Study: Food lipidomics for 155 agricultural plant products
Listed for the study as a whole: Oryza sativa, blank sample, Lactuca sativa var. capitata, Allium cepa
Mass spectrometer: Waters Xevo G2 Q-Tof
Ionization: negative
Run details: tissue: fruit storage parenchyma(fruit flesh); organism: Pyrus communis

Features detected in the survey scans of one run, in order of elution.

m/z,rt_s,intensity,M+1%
121.040,29,3.2e2,-
255.823,29,2.7e2,-
142.884,29,2.6e2,-
107.026,29,1.5e2,-
320.717,30,3.7e2,-
134.865,30,2.0e2,-
255.827,30,4.0e2,-
503.345,30,3.2e2,-
143.866,30,1.6e2,-
210.948,30,1.6e2,-
195.810,30,2.8e2,-
162.841,30,2.5e2,-
187.941,31,3.8e2,-
134.039,31,1.7e2,-
178.979,31,1.4e2,-
206.972,31,1.5e2,-
324.707,32,2.8e2,-
221.901,32,3.9e2,-
100.933,33,3.2e2,-
109.041,33,3.2e2,-
222.910,33,2.2e2,-
133.926,33,1.3e2,-
144.880,33,1.6e2,-
177.914,33,4.0e2,-
199.805,33,2.3e2,-
215.939,33,2.2e2,-
257.875,33,1.8e2,-
223.844,33,1.2e2,-
217.851,34,1.5e2,-
322.713,34,3.9e2,-
221.845,34,4.9e2,-
331.946,34,1.7e2,-
169.875,34,1.2e2,-
142.880,34,1.1e2,-
100.932,35,3.3e2,-
223.901,35,2.1e2,-
146.038,35,1.6e2,-
221.905,35,4.8e2,-
100.937,35,1.5e2,-
120.056,35,2.8e2,-
255.821,35,1.8e2,-
324.724,35,1.5e2,-
320.720,36,2.9e2,-
157.052,36,2.1e2,-
257.881,36,1.6e2,-
162.842,36,1.3e2,-
180.841,36,4.9e2,-
160.840,36,2.9e2,-
195.807,36,2.5e2,-
324.716,37,2.1e2,-
255.822,37,2.1e2,-
197.810,37,4.7e2,-
320.715,37,2.6e2,-
175.061,37,1.2e2,-
121.041,37,1.8e2,-
215.937,38,1.6e2,-
107.025,38,1.9e2,-
191.054,38,2.0e2,-
180.843,39,4.9e2,-
178.978,39,2.0e2,-
222.915,40,3.0e2,-
199.803,40,2.7e2,-
320.721,40,2.5e2,-
206.966,40,1.8e2,-
353.084,40,1.4e2,-
109.039,40,3.5e2,-
341.046,40,3.1e2,-
223.899,40,2.3e2,-
179.909,40,2.1e2,-
331.939,40,2.0e2,-
195.815,40,2.3e2,-
134.037,40,1.6e2,-
219.843,41,4.0e2,-
109.043,41,2.1e2,-
206.978,41,1.6e2,-
178.976,41,1.4e2,-
134.020,42,2.6e2,-
195.811,42,2.4e2,-
318.720,42,2.2e2,-
176.977,42,1.4e2,-
219.849,42,4.6e2,-
215.936,42,2.5e2,-
261.895,42,1.4e2,-
160.845,43,1.2e2,-
219.845,43,5.0e2,-
144.881,44,2.1e2,-
210.947,44,1.4e2,-
144.924,44,3.4e2,-
158.981,44,3.1e2,-
324.711,44,1.7e2,-
259.813,44,1.3e2,-
259.874,44,1.5e2,-
669.436,44,1.4e2,-
318.716,44,1.3e2,-
107.025,45,1.6e2,-
197.803,45,3.7e2,-
135.021,45,1.4e2,-
180.971,45,1.2e2,-
136.051,45,2.0e2,-
141.867,45,1.3e2,-
195.810,46,3.5e2,-
177.912,46,3.1e2,-
257.875,47,3.3e2,-
121.042,47,2.5e2,-
199.805,47,1.4e2,-
179.910,47,1.3e2,-
134.036,47,1.4e2,-
144.883,48,2.0e2,-
257.880,48,1.4e2,-
691.440,48,1.7e2,-
222.910,49,3.0e2,-
331.955,49,2.7e2,-
99.926,49,1.9e2,-
374.871,49,1.2e2,-
221.905,49,4.4e2,-
257.819,49,2.2e2,-
191.027,49,1.6e2,-
106.043,50,1.1e2,-
215.938,50,2.6e2,-
132.870,50,1.3e2,-
210.946,51,3.9e2,-
100.934,51,5.1e2,-
231.935,51,1.9e2,-
124.052,51,1.8e2,-
223.900,51,1.5e2,-
221.842,52,4.8e2,-
107.023,52,3.4e2,-
142.877,52,1.7e2,-
197.810,52,3.7e2,-
144.884,52,2.7e2,-
257.889,53,1.7e2,-
182.839,53,1.2e2,-
101.934,53,1.4e2,-
322.716,54,4.0e2,-
183.947,54,2.9e2,-
137.007,54,1.9e2,-
144.880,54,2.6e2,-
221.845,55,3.9e2,-
222.906,55,1.9e2,-
134.015,55,1.8e2,-
320.720,55,3.5e2,-
160.841,55,1.3e2,-
195.807,55,2.2e2,-
178.978,55,3.4e2,-
206.972,55,1.5e2,-
142.882,56,3.9e2,-
158.975,56,1.7e2,-
320.713,56,2.5e2,-
107.025,56,1.7e2,-
221.841,56,4.4e2,-
146.943,56,1.6e2,-
318.720,57,1.6e2,-
148.051,57,2.9e2,-
102.948,57,1.2e2,-
318.725,58,3.2e2,-
144.884,58,1.8e2,-
158.978,58,3.0e2,-
195.814,58,2.2e2,-
191.023,58,2.8e2,-
141.018,58,1.2e2,-
259.877,60,4.0e2,-
197.808,60,2.4e2,-
669.439,60,2.2e2,-
160.843,60,1.6e2,-
222.903,60,3.0e2,-
199.805,60,3.0e2,-
182.840,60,2.2e2,-
162.840,61,2.4e2,-
693.465,61,1.2e2,-
257.818,61,2.4e2,-
195.811,62,3.5e2,-
265.149,62,3.1e2,-
331.959,62,2.8e2,-
116.927,62,1.4e2,-
143.937,62,1.5e2,-
133.923,63,2.1e2,-
187.943,63,2.0e2,-
221.844,64,3.8e2,-
144.878,64,3.0e2,-
182.837,64,1.6e2,-
144.922,64,1.4e2,-
318.715,64,1.3e2,-
136.053,65,2.0e2,-
206.969,65,1.9e2,-
320.712,65,5.1e2,-
109.040,65,4.2e2,-
160.842,66,2.0e2,-
99.926,66,1.5e2,-
144.882,67,1.7e2,-
177.912,67,2.7e2,-
187.859,67,1.2e2,-
222.908,67,3.4e2,-
257.881,67,2.2e2,-
257.819,68,1.9e2,-
158.973,68,1.9e2,-
199.805,68,1.6e2,-
223.899,68,2.4e2,-
115.005,69,4.7e2,-
195.812,69,4.0e2,-
136.052,69,2.0e2,-
